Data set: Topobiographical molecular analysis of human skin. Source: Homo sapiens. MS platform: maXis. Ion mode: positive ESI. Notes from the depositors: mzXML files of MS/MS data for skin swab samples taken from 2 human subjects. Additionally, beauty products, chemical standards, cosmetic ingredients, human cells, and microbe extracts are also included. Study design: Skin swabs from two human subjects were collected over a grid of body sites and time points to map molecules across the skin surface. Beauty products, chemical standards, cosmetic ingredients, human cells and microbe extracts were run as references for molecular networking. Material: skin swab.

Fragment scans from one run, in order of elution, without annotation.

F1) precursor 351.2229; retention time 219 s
       m/z  rel. int.
=====================
   111.047        165
   121.067        165
   125.053        152
   125.095        165
   136.088        158
   149.087        165
   178.052        179
   207.140        165
   213.109        255
   221.090        172
   244.096        158
   253.144        172
   280.722        186
   287.122        158
   296.219        172
   322.124        179
   326.104        158
   331.205        172
   333.707        158
   339.895        193
   349.159        234
   349.196        999

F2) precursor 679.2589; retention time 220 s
       m/z  rel. int.
=====================
   107.052        111
   119.083         89
   123.082        139
   129.071        142
   133.064        133
   134.107        117
   169.098        111
   229.135         83
   337.103        382
   337.195         89
   338.036         86
   338.103        142
   351.219         83
   365.135        999
   366.143        126
   369.224        108
   403.169        154
   461.261         86
   465.251         96
   501.885         86
   626.882         83
   677.361        123

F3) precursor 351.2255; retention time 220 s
       m/z  rel. int.
=====================
   107.083        133
   156.007        144
   181.094        139
   183.099        156
   203.111        173
   209.085        173
   225.082        133
   227.057        162
   227.117        162
   250.138        133
   260.213        150
   263.125        150
   264.076        144
   273.142        144
   275.173        168
   283.109        133
   328.154        133
   332.190        156
   333.203        196
   335.215        208
   349.160        300
   349.199        999

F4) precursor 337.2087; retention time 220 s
       m/z  rel. int.
=====================
    96.054        307
    96.993        227
   107.034        238
   109.063        250
   131.040        273
   139.075        238
   147.079        227
   153.095        227
   177.121        284
   198.095        261
   207.097        420
   210.098        261
   211.091        273
   222.066        284
   231.141        238
   244.115        250
   290.181        318
   302.145        273
   305.083        250
   321.172        363
   335.145        500
   335.181        999

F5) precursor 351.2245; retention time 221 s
       m/z  rel. int.
=====================
   111.043        122
   111.074        111
   123.078        137
   133.098        111
   137.055        159
   150.099        116
   151.036        116
   157.089        116
   178.123        132
   187.108        137
   196.057        137
   197.142        116
   201.107        116
   245.116        122
   249.054        122
   262.106        153
   263.090        132
   267.121        132
   275.126        132
   329.691        127
   333.208        116
   349.195        999

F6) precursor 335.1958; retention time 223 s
       m/z  rel. int.
=====================
   121.041        511
   127.143        555
   128.071        488
   139.010        533
   149.061        999
   150.063        577
   166.138        488
   167.106        555
   206.111        488
   207.099        533
   234.086        621
   235.131        621
   246.117        511
   254.075        511
   254.139        644
   273.119        577
   277.108        777
   297.356        555
   299.180        866
   303.158        533
   317.225        511
   333.242        533

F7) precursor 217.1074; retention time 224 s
       m/z  rel. int.
=====================
    91.053        182
   129.056         59
   155.016        779
   156.017         90
   200.074        999
   201.077        242
   201.107         47
   202.073         49

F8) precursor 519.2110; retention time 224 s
       m/z  rel. int.
=====================
    91.054        564
   200.077        462
   209.989        340
   230.992        272
   237.055        285
   238.020        768
   239.023        251
   240.016        211
   256.028        999
   274.044        918
   292.053        285
   294.055        272
   319.082        503
   322.169        258
   324.085        279
   328.084        781
   329.084        415
   339.096        224
   418.128        313
   483.250        251
   487.271        265
   499.238        211

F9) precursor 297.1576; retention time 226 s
       m/z  rel. int.
=====================
    99.080        215
   153.069        264
   165.069        231
   168.056        146
   181.124        126
   182.072        223
   189.069        162
   197.062        158
   209.113        150
   210.064        162
   211.075        414
   219.078        175
   223.076        365
   237.091        402
   238.095        130
   251.110        166
   257.247        146
   261.125        187
   263.158        244
   279.137        999
   280.141        203
   295.174        170

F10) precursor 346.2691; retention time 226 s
       m/z  rel. int.
=====================
    97.064        116
   109.103        104
   125.080        112
   127.111        150
   131.085        158
   149.095        239
   155.107        112
   164.078        239
   169.120        228
   193.159        251
   211.166        868
   212.173        320
   217.195        120
   235.203        166
   236.172        212
   275.201        355
   293.210        953
   294.217        143
   310.239        316
   311.222        999
   312.225        285
   326.017        127

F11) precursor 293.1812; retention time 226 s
       m/z  rel. int.
=====================
    93.070        530
    95.086        448
   105.033        469
   117.002        448
   133.102        551
   135.077        489
   147.079        469
   155.109        469
   159.120        530
   171.114        999
   183.163        489
   189.159        571
   191.106        469
   193.156        877
   209.119        999
   211.166        591
   215.228        551
   217.117        469
   241.197        489
   251.199        795
   276.195        489
   291.155        815

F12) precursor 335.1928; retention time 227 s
       m/z  rel. int.
=====================
   105.074        252
   110.060        207
   120.087        225
   129.094        189
   130.065        360
   137.102        243
   148.110        198
   149.061        999
   167.103        207
   169.013        198
   188.050        234
   194.078        243
   197.117        189
   209.036        225
   221.046        225
   227.064        207
   247.300        243
   257.102        288
   270.039        198
   320.171        252
   333.163        297
   333.194        396

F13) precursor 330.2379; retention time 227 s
       m/z  rel. int.
=====================
   105.032        146
   109.101         73
   111.083         79
   128.069         73
   138.982         73
   149.060        476
   155.109        110
   179.104        135
   197.114        163
   209.116        999
   210.121        107
   235.207         76
   277.180        366
   278.180        110
   293.201         84
   295.190        971
   296.192        355
   297.164         90
   297.195        101
   298.200        121
   313.207        104
   328.126         96

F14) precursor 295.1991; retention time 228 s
       m/z  rel. int.
=====================
   121.100         82
   127.113        116
   137.130         68
   145.055         68
   147.116         68
   149.060         79
   155.105        122
   156.116        136
   160.077         76
   173.098         76
   179.104        108
   181.122         71
   191.106        204
   197.114         71
   209.117        999
   210.124        105
   266.125         76
   268.163         74
   277.173        139
   278.180        116
   293.171        232
   293.216        116

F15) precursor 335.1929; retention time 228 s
       m/z  rel. int.
=====================
   117.071        405
   131.008        284
   138.100        297
   149.058        999
   150.062        472
   153.090        310
   155.035        297
   179.090        297
   183.104        351
   185.090        310
   186.994        310
   222.129        310
   223.129        284
   232.182        364
   245.113        324
   249.017        310
   275.160        310
   299.194        364
   313.039        297
   318.169        364
   318.253        297
   333.204        783

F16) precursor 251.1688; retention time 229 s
       m/z  rel. int.
=====================
   105.070        511
   111.083        511
   121.098        466
   123.045        444
   127.074        600
   135.111        489
   141.067        533
   165.091        577
   177.098        711
   179.000        489
   182.059        511
   185.056        577
   188.091        755
   196.141        533
   224.104        555
   228.086        577
   231.175        489
   232.210        511
   233.156        888
   241.102        533
   243.100        511
   249.147        999

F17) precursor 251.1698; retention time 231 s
       m/z  rel. int.
=====================
   103.020        223
   105.032        301
   105.076        213
   115.002        194
   119.067        252
   125.091        204
   141.093        204
   151.055        223
   161.047        213
   167.857        223
   171.116        213
   178.094        204
   179.008        233
   179.133        213
   191.104        223
   210.073        223
   215.027        233
   222.099        243
   224.170        301
   233.155        514
   234.159        213
   249.143        999

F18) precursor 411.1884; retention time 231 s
       m/z  rel. int.
=====================
   217.084        999
   218.087        147
   223.078        141
   311.122         58
   409.247         49

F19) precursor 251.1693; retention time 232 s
       m/z  rel. int.
=====================
   105.031        218
   127.114        287
   137.099        253
   143.072        299
   149.092        264
   157.107        218
   175.050        264
   181.022        241
   188.137        218
   189.096        287
   189.123        299
   191.092        253
   192.089        310
   193.084        275
   202.089        218
   204.067        230
   207.046        218
   208.135        218
   223.111        333
   231.117        253
   233.114        264
   249.144        999

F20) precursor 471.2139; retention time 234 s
       m/z  rel. int.
=====================
   107.048        103
   110.069         92
   121.072        111
   171.080        111
   197.117         99
   221.131         95
   233.079        656
   234.086        175
   246.235         95
   261.109        999
   262.115        118
   290.128        111
   305.104         99
   309.147        858
   310.154        133
   311.149        118
   366.109        103
   385.137         95
   433.259         95
   455.166        111
   468.263        107
   469.272        164

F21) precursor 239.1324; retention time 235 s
       m/z  rel. int.
=====================
    91.052         49
    95.068         46
    98.061         49
   101.066         64
   104.995         51
   105.034        522
   106.037         84
   113.059         49
   129.067         42
   131.092         49
   132.089         49
   135.040         57
   163.075        999
   164.078        373
   184.982         42
   191.103         42
   197.080         60
   206.114         49
   220.142         57
   221.116         46
   223.099         51
   237.071         44

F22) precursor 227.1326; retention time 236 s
       m/z  rel. int.
=====================
    92.054        101
    95.087        121
   109.101         97
   114.091         97
   121.110         93
   128.950        177
   134.039         97
   140.086         97
   148.907        105
   149.059        999
   150.060        113
   151.070        101
   151.114         93
   165.132         97
   166.066        105
   179.058         97
   182.134        105
   186.127        105
   201.059         97
   207.133        105
   209.154        149
   225.147        326

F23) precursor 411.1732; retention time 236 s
       m/z  rel. int.
=====================
    99.080        361
   110.073        361
   131.092        361
   155.070        430
   184.141        416
   195.106        388
   209.149        472
   217.084        361
   227.117        402
   277.182        388
   290.057        375
   291.125        430
   309.688        444
   312.174        375
   339.228        527
   342.144        402
   346.111        388
   351.141        541
   379.247        527
   409.151        402
   409.220        402
   409.252        999

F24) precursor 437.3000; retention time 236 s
       m/z  rel. int.
=====================
    95.052        308
    99.046        284
   123.049        321
   135.084        308
   139.076        271
   153.098        284
   188.102        284
   189.077        284
   209.078        308
   227.126        752
   233.088        284
   239.145        296
   266.086        333
   314.084        321
   319.161        321
   334.135        284
   346.196        284
   361.131        321
   381.163        284
   434.268        382
   435.227        999
   435.266        764

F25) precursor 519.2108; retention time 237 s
       m/z  rel. int.
=====================
    83.110        369
   107.077        353
   120.089        353
   135.121        353
   148.096        400
   177.132        384
   205.997        353
   219.137        353
   227.135        584
   240.151        384
   279.115        369
   280.130        461
   283.135        369
   298.080        353
   323.076        999
   347.404        430
   400.193        400
   427.319        369
   442.299        369
   487.245        446
   498.150        369
   498.989        584

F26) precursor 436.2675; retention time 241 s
       m/z  rel. int.
=====================
   105.031        103
   135.079        126
   149.101        103
   151.038        156
   155.070        378
   156.106        114
   173.081        118
   213.113        217
   225.072        103
   227.129        217
   231.123        286
   245.138        198
   324.136        118
   383.201        149
   389.173        282
   401.218        484
   401.268        141
   402.222        145
   416.175        114
   433.205        999
   434.211        587
   436.273        133

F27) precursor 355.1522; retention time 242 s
       m/z  rel. int.
=====================
   145.015         44
   155.073         60
   163.028         52
   214.087         50
   236.081        999
   237.082         88
   238.074         56
   258.098        132
   273.064         80

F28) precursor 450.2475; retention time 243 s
       m/z  rel. int.
=====================
   111.045         67
   155.069        103
   433.206        999
   434.211        248
   435.212         49

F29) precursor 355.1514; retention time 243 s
       m/z  rel. int.
=====================
   147.081         51
   155.073        118
   159.035         53
   159.067         53
   167.108        100
   173.067         57
   199.112         51
   207.092         49
   224.125         55
   229.069         83
   234.120         55
   236.080        999
   237.081        100
   238.162         63
   239.080         85
   253.176         53
   258.103        155
   263.088         87
   273.063         79
   337.254         55
   339.178         81
   353.131         57

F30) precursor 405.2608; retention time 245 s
       m/z  rel. int.
=====================
   119.085        104
   135.081        104
   143.106        117
   149.093        135
   171.103        367
   172.104         93
   189.114        210
   195.142         93
   209.114        175
   217.144        781
   218.146        117
   227.125        199
   245.138        999
   246.142        282
   269.130        120
   369.228        252
   370.229         82
   387.236        786
   388.240        313
   389.251        151
   390.234        104
   403.207        128
